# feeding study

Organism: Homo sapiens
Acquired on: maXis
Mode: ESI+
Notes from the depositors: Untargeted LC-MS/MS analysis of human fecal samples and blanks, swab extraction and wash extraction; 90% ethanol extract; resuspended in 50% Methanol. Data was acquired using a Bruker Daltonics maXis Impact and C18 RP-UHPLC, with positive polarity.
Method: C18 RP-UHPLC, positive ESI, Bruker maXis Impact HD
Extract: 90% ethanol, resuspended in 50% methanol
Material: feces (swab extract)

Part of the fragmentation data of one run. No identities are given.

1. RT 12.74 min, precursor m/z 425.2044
strong (>30%): 123.039 137.054 179.064 179.101 181.080 183.059 193.078 195.094 209.075 223.089 235.125 237.105 255.115 267.113 295.144 423.193 423.221 425.209
medium (5-30%): 121.060 123.078 125.017 163.070 165.047 177.085 191.063 197.075 207.095 221.110 249.109 251.087 251.122 253.101 279.149 293.133 309.162 351.167

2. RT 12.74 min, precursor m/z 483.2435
strong (>30%): 123.039 137.053 177.084 179.064 181.080 193.079 195.096 197.074 209.075 221.110 223.089 235.126 237.104 255.116 351.168 481.229 483.246
medium (5-30%): 121.059 138.059 163.070 179.099 191.063 207.094 211.089 251.117 253.100 267.114 277.133 279.115 279.152 283.111 291.150 293.164 295.145 297.123 309.124

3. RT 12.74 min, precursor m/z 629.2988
strong (>30%): 123.039 137.054 181.079 183.058 195.095 197.074 209.075 255.115 313.156 325.155 329.151 341.151
medium (5-30%): 165.049 179.064 191.065 193.078 223.089 235.125 237.103 251.118 253.102 253.135 267.114 269.130 271.109 283.113 295.145 307.142 309.122 311.139 323.141 339.133 367.164 387.190 627.322 629.302

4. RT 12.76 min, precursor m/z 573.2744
strong (>30%): 123.039 137.054 179.063 181.079 183.059 195.094 197.075 209.074 221.108 255.115 295.144 311.140 313.154 329.149
medium (5-30%): 121.059 138.061 179.101 193.078 211.090 223.090 237.105 239.084 251.120 253.096 253.135 267.114 269.131 293.130 309.126 309.162 325.156 330.153 571.256 571.298 571.452 573.272

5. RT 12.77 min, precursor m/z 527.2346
strong (>30%): 121.059 123.039 137.054 181.081 193.080 195.093 209.074 223.088 235.125 237.103 265.097 267.115 281.130
medium (5-30%): 163.070 165.049 179.063 179.102 183.060 197.074 207.096 221.108 239.085 249.104 253.100 255.113 277.131 279.116 283.108 293.165 295.145 297.124 307.144 309.127 323.141 525.252 525.290

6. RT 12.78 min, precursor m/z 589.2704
strong (>30%): 123.039 181.080 197.074 209.076 237.104 255.114 329.148 587.534
medium (5-30%): 125.017 137.055 139.071 179.064 183.059 193.078 195.095 211.090 223.089 239.082 253.135 265.098 267.113 269.130 271.109 283.109 295.144 311.143 313.154 325.152 327.132 330.152 339.135 341.148 587.291 587.411 587.476 589.264

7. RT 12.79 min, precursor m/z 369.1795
strong (>30%): 123.040 181.080 183.059 195.094 209.073 223.089 237.104 255.114 369.179
medium (5-30%): 121.061 123.079 124.084 125.018 137.055 163.068 165.047 177.086 179.063 179.101 193.079 197.072 211.087 221.109 237.138 238.104 251.118 253.097 265.137 279.150 293.131 295.146 309.128 309.157 337.120 367.166 367.194

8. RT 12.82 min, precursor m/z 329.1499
strong (>30%): 123.039 137.054 181.080 183.058 197.073 255.116
medium (5-30%): 95.043 111.042 121.060 123.079 125.020 135.074 138.061 139.071 165.048 169.044 184.063 195.093 198.078 223.092 225.075 239.083 256.120 257.120 327.133 327.168 327.210 329.149
weak (<5%): 149.132

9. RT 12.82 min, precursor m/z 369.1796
strong (>30%): 123.039 179.065 181.080 183.059 209.074 223.088 237.104 367.162 369.179
medium (5-30%): 95.046 121.060 123.078 137.054 138.060 164.075 165.047 177.086 179.098 180.072 193.078 195.092 197.075 210.075 221.110 225.067 235.087 235.128 238.107 239.080 251.123 255.114 279.151 293.126 295.147 309.158 367.200

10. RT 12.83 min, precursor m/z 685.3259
strong (>30%): 123.039 137.054 181.080 193.079 195.096 197.074 209.073 223.089 237.106 253.099 255.115 267.115 311.139 325.156 329.150 341.151 353.151 367.166 369.178 381.179 385.174 387.191 683.322 683.611
medium (5-30%): 179.066 183.058 221.111 253.136 295.146 309.126 327.137 365.182 379.162 383.157 397.175 399.190

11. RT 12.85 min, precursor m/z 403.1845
strong (>30%): 123.040 197.074 255.114
medium (5-30%): 121.061 122.031 125.016 137.055 139.068 151.070 165.047 165.084 177.086 179.064 181.080 183.060 191.063 195.095 203.105 211.089 217.080 223.091 225.071 233.111 237.106 239.121 253.139 269.126 271.109 293.129 313.157 317.128 329.150 347.176 347.245 401.201 401.295

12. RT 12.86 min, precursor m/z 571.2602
strong (>30%): 123.039 137.054 181.079 193.080 195.095 197.075 209.075 223.090 237.104 255.114 267.116 295.145 311.140 313.156 325.152 329.150
medium (5-30%): 121.058 165.049 177.087 179.064 183.058 211.089 235.125 249.105 251.121 253.101 269.131 279.112 279.151 281.129 283.111 309.122 323.140 369.178 569.279 571.262
